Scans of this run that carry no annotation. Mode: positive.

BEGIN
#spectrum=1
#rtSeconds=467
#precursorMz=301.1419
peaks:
107.0007/55
115.9615/42
117.9612/27
142.0846/46
154.0682/27
157.0719/40
169.0842/53
173.0697/34
175.0416/45
186.1292/64
205.1739/25
211.1234/59
212.1484/39
212.2399/100
213.1410/40
254.1964/41
272.1342/45
282.2135/35
284.1259/34
287.1432/33
296.7018/14
299.2166/46
END

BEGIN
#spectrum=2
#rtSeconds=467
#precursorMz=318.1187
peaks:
95.0860/42
117.0765/33
120.0869/36
133.1068/38
141.0215/38
145.0850/38
154.0164/63
167.0688/35
174.0897/35
196.0673/41
197.0907/70
203.0527/35
217.0320/42
219.7437/35
232.1855/44
258.0553/35
260.0617/100
272.1013/39
274.0978/34
299.1787/37
302.1882/34
303.1438/37
END

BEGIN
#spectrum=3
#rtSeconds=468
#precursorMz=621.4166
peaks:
60.0867/27
137.1277/30
158.0864/30
161.0278/32
162.9073/27
178.0857/26
184.8796/30
266.9975/32
273.1992/36
284.8109/31
285.8127/28
336.3264/30
340.3718/28
399.1406/34
411.7279/28
416.8809/26
419.2615/32
423.3099/30
483.3627/26
617.4253/36
619.4570/67
621.4208/100
END

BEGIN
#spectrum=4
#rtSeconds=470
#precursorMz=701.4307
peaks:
144.0797/31
178.1627/34
188.1031/37
228.1386/28
262.0030/33
364.2852/29
379.2275/29
385.2003/29
388.2414/28
512.8272/29
533.3099/34
589.3035/100
590.3099/52
615.3696/33
645.3833/70
646.3511/34
660.2796/28
671.3829/35
698.4568/36
699.4655/39
699.5302/48
701.4357/50
END

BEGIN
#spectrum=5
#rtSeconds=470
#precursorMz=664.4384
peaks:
122.0975/46
159.0412/34
173.0986/32
257.1387/38
283.2643/100
311.2928/30
311.3209/32
327.0816/34
343.8136/42
364.2472/33
391.3969/34
439.2055/65
482.3654/33
495.2654/62
497.2578/35
498.2569/38
597.8893/35
649.9182/44
661.3713/35
661.4612/34
662.7880/36
664.4302/70
END

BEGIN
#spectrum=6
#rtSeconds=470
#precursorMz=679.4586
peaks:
97.1034/18
119.0836/21
124.0139/18
156.8750/25
268.1696/19
311.2953/33
379.2857/20
439.2012/20
483.3976/18
497.2800/23
499.7997/18
530.1569/22
573.3415/24
586.4159/23
591.3762/21
608.4081/26
629.0768/22
676.4307/17
676.7155/19
677.1246/18
677.4428/27
679.4650/100
END

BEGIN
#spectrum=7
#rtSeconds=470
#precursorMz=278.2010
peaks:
108.0926/86
111.0695/97
116.0538/69
117.0594/69
132.0825/69
146.0959/79
147.1177/97
157.1020/71
167.0305/86
171.9718/72
177.1387/84
179.9658/84
182.1591/69
204.1462/74
212.0152/100
213.0162/79
247.1307/83
248.1201/78
260.1924/88
263.1964/74
276.2307/78
276.2672/88
END

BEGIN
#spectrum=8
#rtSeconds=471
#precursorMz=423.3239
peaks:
98.9609/69
115.9658/53
117.9590/52
142.9982/88
155.0382/53
158.9970/59
167.0348/100
171.0178/76
173.0147/52
174.9906/92
176.9877/58
178.9978/60
184.9834/86
186.9801/53
191.0049/52
216.1766/52
229.1958/62
231.1535/76
245.2317/57
360.2166/58
369.2936/66
421.1707/53
END

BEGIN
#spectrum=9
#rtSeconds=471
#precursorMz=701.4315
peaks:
151.0421/31
175.0522/35
228.1455/57
231.1011/40
248.1482/37
267.0884/34
317.1635/40
327.0846/32
329.2354/34
337.1918/35
416.2754/33
470.4883/28
564.9512/36
588.2947/31
589.3021/97
615.3388/33
645.3554/100
646.3667/38
671.3906/76
685.4257/31
698.9720/44
699.5269/47
END

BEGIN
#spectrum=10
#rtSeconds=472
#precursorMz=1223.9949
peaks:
423.3234/100
424.3268/26
425.3286/5
441.3326/15
442.3348/3
END

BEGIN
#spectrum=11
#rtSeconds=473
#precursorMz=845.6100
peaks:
117.0916/59
163.1181/59
235.0877/56
261.0692/57
279.0862/72
401.3479/78
463.2849/72
466.2928/56
629.4761/89
630.4905/56
638.9338/57
648.0874/73
675.9875/70
690.9757/65
714.4199/68
715.4393/100
715.4792/59
733.4572/57
771.4788/77
772.4933/80
785.5926/70
808.0057/78
END

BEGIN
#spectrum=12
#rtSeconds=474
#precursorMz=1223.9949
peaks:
87.0352/1
148.0654/1
187.8056/1
217.8096/1
253.0316/1
332.9475/1
350.0897/1
358.9184/1
408.0005/1
423.2444/1
423.3233/100
424.3250/27
425.3293/5
426.3286/2
427.8383/1
441.3348/17
442.3351/7
443.3324/2
464.3478/2
629.4260/1
821.6414/1
822.1567/1
END

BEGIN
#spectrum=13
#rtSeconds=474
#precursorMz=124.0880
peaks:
52.0674/33
74.9686/43
75.9619/4
92.0596/28
105.9533/27
106.0649/36
107.0733/100
108.0719/42
109.0258/22
121.0901/40
122.0997/32
END

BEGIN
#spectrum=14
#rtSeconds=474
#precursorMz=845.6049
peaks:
144.0606/37
145.0680/37
204.1461/37
209.0349/38
241.1811/44
279.0931/36
280.0878/47
418.7398/35
518.3223/37
561.3386/35
630.4386/39
673.4521/35
733.4462/40
753.4994/46
771.5643/36
776.4703/48
785.6011/38
805.1649/35
808.0286/63
842.6021/35
843.7013/37
845.5967/100
END

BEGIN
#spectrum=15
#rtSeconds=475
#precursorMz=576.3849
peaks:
132.9830/67
167.0949/83
177.1229/72
186.1157/60
203.0387/82
227.0077/57
233.2027/65
292.1463/72
327.1732/65
346.8026/67
349.9261/57
351.8275/80
381.1292/62
381.2885/100
386.7644/75
396.4413/100
513.3683/72
515.4041/62
556.2948/80
559.3926/62
573.5466/72
574.4478/65
END

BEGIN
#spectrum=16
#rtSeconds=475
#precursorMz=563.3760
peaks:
95.0861/21
137.0065/15
139.0760/24
144.9315/13
145.1089/17
182.9471/19
224.9283/15
237.1185/17
249.1590/17
255.1543/15
262.7349/14
279.1195/14
281.7492/13
298.3430/14
318.0576/16
351.2155/14
521.3419/17
560.3233/15
561.3427/21
561.4135/15
561.5129/24
563.3795/100
END

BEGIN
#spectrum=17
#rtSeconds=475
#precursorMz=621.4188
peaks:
107.0832/15
121.0814/17
130.0228/17
170.0459/15
171.0596/19
174.1581/16
184.8905/17
221.0942/15
271.1995/14
284.2368/14
284.8177/16
333.1838/15
340.3641/20
457.3157/16
544.3842/15
580.4548/19
618.4235/15
619.0684/15
619.3267/17
619.4020/47
619.8842/19
621.4163/100
END

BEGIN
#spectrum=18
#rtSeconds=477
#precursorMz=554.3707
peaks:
99.1201/36
117.9611/19
120.0825/18
141.0757/22
152.0712/23
166.9429/22
215.1156/19
246.0426/22
297.2505/25
323.2571/23
385.2937/25
453.9590/19
478.7873/19
529.6525/20
551.3219/38
551.4042/18
551.4650/19
551.6239/29
552.3300/56
552.4330/18
552.5546/19
554.3734/100
END

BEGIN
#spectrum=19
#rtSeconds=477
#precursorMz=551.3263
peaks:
95.0142/42
115.9637/73
151.1057/43
161.0302/44
234.1761/43
235.9765/53
244.9511/56
246.1269/46
253.1677/43
275.1235/54
286.3040/45
288.1930/43
313.1778/58
361.1993/44
393.1507/43
413.2863/45
419.2163/51
422.8387/45
510.3733/43
512.3221/45
545.3825/43
551.3309/100
END

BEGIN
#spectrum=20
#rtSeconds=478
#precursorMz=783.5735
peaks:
117.0916/3
122.0952/3
164.9764/3
206.1243/3
235.1548/4
281.1687/8
301.1409/13
302.1543/3
313.2249/3
322.3452/3
351.0324/3
393.2964/100
394.3001/28
394.4067/3
395.3050/4
412.9399/3
413.2656/72
414.2688/27
415.2636/9
446.2908/5
780.2292/3
781.5211/3
END

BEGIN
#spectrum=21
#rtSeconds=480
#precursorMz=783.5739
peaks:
107.9686/20
117.0897/21
129.9865/24
215.9252/21
251.1485/19
276.9757/21
284.8144/20
301.0582/19
301.1361/56
320.6755/22
346.8170/20
391.4522/19
393.2971/87
394.3014/70
395.3058/23
396.3068/20
413.2654/100
414.2636/68
572.5414/19
720.4941/25
729.5026/25
778.5522/22
END

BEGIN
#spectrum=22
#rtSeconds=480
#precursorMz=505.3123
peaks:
106.0723/23
109.0706/23
121.0685/20
121.0997/22
144.0798/20
149.0883/49
156.0113/22
189.0304/26
202.0106/23
252.8768/30
263.1126/23
281.0590/56
281.7226/21
282.0546/37
335.6662/23
337.1171/100
338.1310/31
393.0999/23
393.1764/64
407.2856/26
414.2033/20
421.2120/21
END

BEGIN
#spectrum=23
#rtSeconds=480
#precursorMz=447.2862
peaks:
107.9706/21
132.0688/22
149.0213/29
158.9635/34
167.0846/33
184.8824/22
199.1327/26
203.1720/24
209.0984/29
224.8926/27
236.1542/24
243.9433/20
287.0019/19
299.3306/22
309.1548/21
316.9654/21
317.2950/25
318.8604/24
353.2589/25
391.3617/23
445.3417/23
447.2890/100
END

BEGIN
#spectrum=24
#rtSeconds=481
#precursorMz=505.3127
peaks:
88.9958/70
109.1068/49
129.9932/50
132.0801/50
149.0965/57
150.0946/54
166.1237/76
184.8878/51
185.8903/74
218.0005/74
229.0602/55
242.9555/49
256.9184/63
281.0627/59
290.1628/58
303.8235/84
337.1179/100
337.2502/51
393.1938/55
446.2279/64
502.4727/55
503.3598/57
END

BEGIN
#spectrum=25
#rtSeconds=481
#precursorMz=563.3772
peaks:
70.0693/20
104.0769/24
106.0804/21
149.0916/18
158.9583/14
168.0945/16
182.8904/13
187.0944/18
191.0956/18
225.1461/15
253.0949/18
288.2741/15
310.3139/18
476.2823/18
481.2710/14
481.2992/32
520.8129/19
523.3094/14
561.3858/29
561.4559/14
561.4984/14
563.3772/100
END

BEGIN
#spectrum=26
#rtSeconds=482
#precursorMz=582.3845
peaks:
90.9762/3
106.0662/5
107.0758/10
114.1171/3
120.0650/4
120.9893/3
122.0688/4
122.0973/100
123.0941/31
124.0882/58
125.0903/5
146.0981/4
147.1173/3
151.1472/4
184.8821/4
235.0525/4
329.2027/3
331.2064/4
347.1699/3
348.1859/3
481.2790/5
483.2877/4
END

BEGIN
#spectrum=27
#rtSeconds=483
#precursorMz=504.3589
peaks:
140.0327/21
160.1096/24
163.1104/23
175.1028/22
199.1127/27
235.0510/56
236.0600/60
237.0556/27
247.9286/30
291.1116/100
292.1107/25
332.2177/24
335.8042/22
337.1112/22
347.1750/39
348.1801/47
435.2803/21
465.3169/24
465.3608/24
466.3312/22
483.3245/29
501.4302/21
END

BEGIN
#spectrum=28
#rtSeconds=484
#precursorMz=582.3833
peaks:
60.0234/3
70.0909/3
89.0746/3
106.0652/3
107.0724/5
107.0995/3
122.0972/100
123.0958/16
123.1199/3
124.0884/57
125.0916/9
130.1565/3
186.0829/3
225.8543/4
243.1198/3
249.1366/3
257.2182/3
305.1964/3
347.1765/3
441.2093/3
481.2823/4
578.7914/3
END

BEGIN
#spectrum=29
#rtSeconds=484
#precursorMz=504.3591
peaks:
100.0794/40
159.1164/39
161.1009/42
185.1257/47
192.1452/46
235.0525/90
235.0937/36
236.0589/43
253.0948/36
291.1118/35
292.1162/73
314.2564/38
321.1203/37
347.1750/100
348.1858/60
373.1934/70
378.1504/36
381.8634/43
400.8199/40
438.3627/37
465.3098/68
501.3752/89
END

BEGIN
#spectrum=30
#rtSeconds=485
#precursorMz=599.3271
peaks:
114.0916/3
117.0916/3
133.9854/3
184.8929/4
205.0085/4
226.9504/3
303.8753/4
316.9897/4
324.9876/4
340.3603/3
341.0252/3
371.1852/3
371.2159/3
404.9947/3
579.5482/3
579.9938/3
583.3683/4
596.3761/7
596.4719/3
596.6038/3
597.4984/6
599.3236/100
END

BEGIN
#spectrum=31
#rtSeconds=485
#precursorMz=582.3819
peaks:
107.0741/31
122.0980/100
123.0994/38
124.0868/76
159.1189/22
163.1170/25
199.1436/17
219.1751/25
278.0030/17
291.1671/20
305.1856/20
310.2015/17
311.2997/18
347.1833/16
354.3365/21
371.9832/17
379.2716/20
404.4221/17
411.2025/16
473.3078/18
579.4523/17
582.3798/33
END

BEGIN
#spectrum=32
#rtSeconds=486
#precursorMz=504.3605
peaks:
95.0879/53
128.9581/48
136.0691/44
210.1354/44
221.0821/49
233.2207/44
244.8794/47
245.0944/42
250.7760/48
279.1025/54
318.1459/61
321.1319/44
369.1752/47
371.1660/42
415.3214/53
429.2663/53
434.2553/45
436.9429/43
439.2883/48
501.3309/100
501.3950/55
502.3743/44
END

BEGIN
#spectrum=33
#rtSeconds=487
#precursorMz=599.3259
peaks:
108.0822/27
112.0472/18
123.0515/16
149.0940/16
158.9638/14
161.9939/14
184.8881/26
216.1501/14
236.1202/16
249.1964/16
281.2079/16
286.0379/21
296.2493/18
312.1993/16
312.3294/17
331.9240/14
411.1662/15
485.3157/14
566.8827/15
594.8461/16
596.4296/16
599.3255/100
END

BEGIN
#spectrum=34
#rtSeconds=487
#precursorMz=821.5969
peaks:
175.1232/9
184.0037/9
215.1447/9
336.1472/8
366.9068/9
370.2022/8
403.4821/10
407.0962/8
413.2675/10
443.3482/9
466.3055/9
488.9441/8
507.7104/8
550.7360/9
583.8829/9
617.3751/9
620.3756/8
680.5827/10
802.6871/9
818.2133/11
819.5596/11
821.5909/100
END

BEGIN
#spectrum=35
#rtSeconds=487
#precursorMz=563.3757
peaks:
132.1693/13
164.1465/12
177.1359/12
184.9011/13
185.8929/14
191.8860/13
201.8604/16
241.0914/12
273.2351/14
325.8278/14
462.1502/11
530.4359/14
532.3721/15
533.8242/12
535.3244/12
559.3684/13
560.4106/16
560.4940/12
561.3796/25
561.3961/26
561.4981/12
563.3703/100
END

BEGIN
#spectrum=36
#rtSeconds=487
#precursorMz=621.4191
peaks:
129.9931/22
133.0953/20
149.0600/23
155.0703/16
198.8460/18
295.1028/16
311.2049/19
311.2948/18
329.0836/19
340.3525/32
458.7123/17
482.1814/16
564.9745/18
580.8090/16
581.4664/23
604.5305/17
618.3547/19
619.3845/32
619.4272/16
619.4571/38
619.7412/16
621.4106/100
END

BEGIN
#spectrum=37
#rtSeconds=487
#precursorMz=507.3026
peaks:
136.1179/19
169.8044/17
171.0586/22
175.1021/25
184.8984/20
189.1635/20
243.1260/18
244.8109/22
259.2459/21
274.3053/23
287.1700/26
301.2270/24
307.1140/20
307.8364/27
325.8206/18
337.2793/22
397.2021/18
483.3358/21
504.3178/20
504.7682/21
505.3383/100
507.3095/97
END

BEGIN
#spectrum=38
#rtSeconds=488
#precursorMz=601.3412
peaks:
84.0459/5
121.0945/5
135.0750/4
158.9659/5
227.0195/4
236.0561/4
251.1419/4
264.9427/5
273.2319/4
311.2788/5
359.2163/6
379.2855/4
385.1806/4
390.4444/5
493.2978/5
524.3344/5
553.9404/5
596.5466/5
597.8793/6
599.3146/7
599.5059/7
601.3361/100
END

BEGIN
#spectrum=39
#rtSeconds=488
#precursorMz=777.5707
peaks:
133.0816/6
138.1293/7
175.1470/9
215.1448/10
231.1041/7
232.1127/7
342.0186/8
355.0673/7
446.0388/7
491.4694/6
497.3197/6
534.0407/6
546.4848/6
590.4857/6
670.4546/6
764.6473/6
773.5060/6
775.3948/6
775.5527/6
775.7662/7
775.8160/6
777.5628/100
END

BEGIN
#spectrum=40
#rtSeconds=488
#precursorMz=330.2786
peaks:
81.8778/21
91.0543/23
92.0673/22
148.0897/28
195.1142/28
200.1054/22
205.1911/20
223.9919/24
230.1548/38
233.0901/25
240.2717/42
242.1279/20
258.0681/18
283.2008/21
301.2375/24
302.2332/20
305.2023/27
314.2466/69
315.2706/21
316.2603/21
317.2592/19
330.2752/100
END

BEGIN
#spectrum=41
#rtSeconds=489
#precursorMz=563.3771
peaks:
107.0851/20
121.1054/29
185.8876/21
254.0489/20
275.1632/20
300.8231/19
322.7921/17
324.9520/26
334.2052/19
337.1004/22
338.3550/18
371.2507/17
399.0529/17
411.2432/19
429.2887/18
433.3436/17
487.2822/19
521.3672/18
549.1494/18
561.3491/37
561.3974/45
563.3738/100
END

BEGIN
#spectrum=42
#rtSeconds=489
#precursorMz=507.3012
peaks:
99.1201/24
125.0956/28
142.0633/22
163.1435/23
232.1340/24
241.2028/17
254.2456/19
267.0462/18
277.2902/19
293.2801/17
309.2140/27
329.1560/25
333.1872/19
389.8115/22
395.2610/18
435.0357/22
463.2764/20
465.3034/18
474.3297/18
503.7763/25
504.3996/18
505.3271/100
END

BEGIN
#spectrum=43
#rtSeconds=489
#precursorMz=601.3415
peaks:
98.9685/7
98.9877/9
123.1201/5
158.9685/5
175.1287/6
195.1505/5
201.1797/5
248.1892/5
379.7356/6
381.3041/6
400.3783/5
478.9403/5
507.1058/5
534.8510/5
558.8327/5
561.3621/5
562.3953/8
586.4258/6
598.3977/7
599.3306/10
599.3763/6
601.3416/100
END

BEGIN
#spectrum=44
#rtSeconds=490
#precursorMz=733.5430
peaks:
140.1107/6
226.9537/6
242.8502/6
253.1142/5
277.1545/5
295.1409/5
312.3193/6
356.1789/7
448.3076/6
518.4904/5
519.1659/5
550.3398/5
577.8445/5
682.3658/6
689.9305/6
713.4700/6
714.4698/5
725.4656/6
730.1746/5
731.2076/5
731.4564/6
733.5428/100
END

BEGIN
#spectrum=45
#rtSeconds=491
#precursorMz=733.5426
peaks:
100.8656/15
158.9693/14
177.1228/11
185.8985/12
191.0627/13
224.1588/12
244.1670/12
285.2006/11
315.1182/11
325.8137/12
351.2266/13
428.4604/12
450.3113/12
565.3631/13
597.3638/14
664.1054/12
712.1094/12
712.4759/12
730.9919/15
731.5107/12
731.6163/15
733.5411/100
END

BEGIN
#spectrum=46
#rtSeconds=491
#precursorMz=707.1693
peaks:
155.0704/12
169.0688/14
198.1900/11
227.0478/17
275.8736/12
282.0504/12
285.0108/12
299.0633/15
301.0557/12
341.0219/12
343.0206/14
355.0549/19
355.0828/12
357.0728/42
361.0143/15
374.2211/11
459.2500/11
541.7866/13
699.3354/13
705.3273/11
705.4767/23
707.1685/100
END

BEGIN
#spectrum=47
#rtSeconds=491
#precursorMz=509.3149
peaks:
97.1034/14
99.8587/13
172.8525/12
222.1045/15
226.0011/12
324.2672/15
347.2134/14
354.3181/14
372.1525/15
397.2461/15
417.1978/13
423.1542/12
449.2645/13
493.2891/12
493.4438/11
500.6677/16
506.1693/16
506.3339/23
506.3798/18
507.2937/11
507.3242/27
509.3144/100
END

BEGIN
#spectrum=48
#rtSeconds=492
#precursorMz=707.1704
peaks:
147.0645/7
177.9661/8
207.0343/7
220.0742/8
225.0352/15
226.9505/8
227.0516/7
229.8380/8
245.0820/7
268.9913/10
299.0566/9
300.0627/14
343.0028/9
355.0635/7
356.1034/7
357.0616/14
654.9354/7
663.2590/8
686.4628/8
691.8287/7
697.6570/7
707.1644/100
END

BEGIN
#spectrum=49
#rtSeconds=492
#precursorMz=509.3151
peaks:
93.0707/28
95.0860/26
111.0781/21
129.9909/18
142.0633/22
178.9765/20
225.1670/20
288.1829/19
292.2311/18
304.7956/29
312.7905/20
319.2119/20
336.8117/20
344.1751/25
379.7740/18
401.2266/22
445.0430/20
469.3622/22
507.2975/31
507.3310/19
507.8137/22
509.3086/100
END

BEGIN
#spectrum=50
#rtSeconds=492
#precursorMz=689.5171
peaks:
107.9643/13
158.0888/15
173.0828/12
217.0934/11
226.0429/11
239.1085/16
267.2088/11
268.1857/14
336.8008/12
381.3154/11
403.0266/13
408.1854/11
411.9456/12
489.3272/13
506.3257/12
563.4620/12
686.9553/15
687.1409/11
687.4174/21
687.4284/13
687.9394/11
689.5111/100
END

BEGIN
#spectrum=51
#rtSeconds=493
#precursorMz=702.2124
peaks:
149.0443/21
207.0295/64
225.0428/34
226.9523/22
227.2054/21
266.9985/24
269.9566/22
281.0512/56
285.0090/56
286.0076/25
288.0004/19
299.0625/39
300.0661/31
341.0231/26
355.0695/100
356.9226/19
359.0284/43
360.0267/40
361.3355/19
429.0684/34
698.9403/19
700.4693/19
END

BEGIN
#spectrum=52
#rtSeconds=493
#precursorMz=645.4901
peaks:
129.9841/5
158.0974/6
175.9565/5
187.0753/5
210.2192/5
226.9865/6
228.2356/5
265.1274/6
273.1595/5
277.2039/6
284.8141/5
408.8209/6
505.7124/6
527.5431/5
562.0078/7
587.4088/6
603.4025/7
615.9223/6
627.5648/5
641.9459/6
642.3919/5
645.4885/100
END

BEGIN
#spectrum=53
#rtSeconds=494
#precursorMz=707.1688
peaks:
83.0960/25
167.0562/27
210.0404/24
223.0649/22
226.0590/24
285.0060/31
288.9944/22
291.1198/25
326.0400/25
343.0124/25
349.2115/24
356.0660/31
461.7228/26
544.4768/28
582.3598/24
583.8737/22
623.4136/29
649.4310/34
659.6710/25
683.9208/23
691.7139/25
707.1622/100
END

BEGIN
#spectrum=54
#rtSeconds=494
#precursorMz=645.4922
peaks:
177.0804/14
194.0094/14
265.9513/14
285.2107/15
305.1954/14
316.1931/13
336.3372/12
338.1318/14
347.3098/13
350.6971/14
369.2363/13
408.3504/13
461.2738/13
471.4387/16
602.3846/14
611.8345/14
621.3928/16
642.4330/18
642.9125/14
642.9551/17
643.9022/17
645.4856/100
END

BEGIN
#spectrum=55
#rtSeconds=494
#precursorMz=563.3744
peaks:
95.1055/13
99.1201/17
102.0886/13
140.1460/14
170.0432/15
174.1292/15
213.0771/14
226.9521/13
274.8200/17
295.3664/12
350.7157/17
412.2165/14
441.3100/16
505.3322/13
515.0244/12
521.3218/13
542.5095/14
554.8544/16
561.3348/21
561.3891/24
561.3955/38
563.3726/100
END

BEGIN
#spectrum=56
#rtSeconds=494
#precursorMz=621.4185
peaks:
131.0665/12
136.1180/12
160.0543/14
165.9673/14
184.8905/14
230.0856/12
236.1754/17
269.2413/16
295.1544/13
295.2535/13
297.2884/16
341.3638/12
388.4374/14
417.2181/17
512.3044/13
530.3493/14
551.3425/21
587.9977/15
618.4338/12
619.3850/22
619.4325/31
621.4244/100
END

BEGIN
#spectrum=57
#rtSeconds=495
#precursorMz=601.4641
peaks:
52.9110/11
98.9875/12
117.0961/10
135.0058/10
136.1251/10
226.9543/12
262.2159/11
271.0391/13
273.2586/12
296.1917/11
326.1734/10
328.1595/31
385.1928/10
453.4299/10
460.2490/10
500.4055/10
547.4211/10
563.4959/14
579.3912/11
599.3264/12
599.4775/11
601.4625/100
END

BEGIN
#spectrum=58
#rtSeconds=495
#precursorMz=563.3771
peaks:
155.0706/11
184.8960/9
202.9651/9
211.1498/11
225.1883/10
226.1091/12
268.0655/12
292.8750/10
310.0164/12
335.2180/9
352.8289/10
361.8660/9
366.2292/10
387.2424/10
393.1554/12
437.2600/15
447.4065/13
510.4372/10
521.3088/13
560.2972/15
561.3973/14
563.3753/100
END

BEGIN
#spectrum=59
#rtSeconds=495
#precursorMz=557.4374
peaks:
109.1007/8
124.1227/7
144.0416/8
158.9611/7
204.8864/8
220.1720/9
222.1522/8
225.0718/8
226.0582/11
239.1796/8
258.1996/8
270.2925/9
271.2833/12
316.0413/11
363.1582/8
460.3131/9
554.3207/8
554.8362/7
555.3568/7
555.4247/8
555.8306/7
557.4377/100
END

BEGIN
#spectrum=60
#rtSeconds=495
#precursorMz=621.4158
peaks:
122.0954/11
201.1093/10
232.1676/12
242.1220/10
271.2160/12
302.1506/12
360.1869/10
383.0124/11
389.2464/14
400.2670/14
463.4103/14
505.3596/14
526.8401/11
555.7321/11
585.3855/12
618.3262/13
619.3904/26
619.4458/16
619.5162/16
619.5988/12
619.9046/14
621.4165/100
END

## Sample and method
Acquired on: maXis
Study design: A library of known pharmacologically active compounds was pooled by plate row and analysed by LC-MS/MS to build reference spectra for a spectral library. Each run holds a pool of compounds from one library stock plate, with no biological comparison.
Run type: standard
Extract: methanol
Dose: 10 µM
Dataset: NIH Pharmacologically Active Library
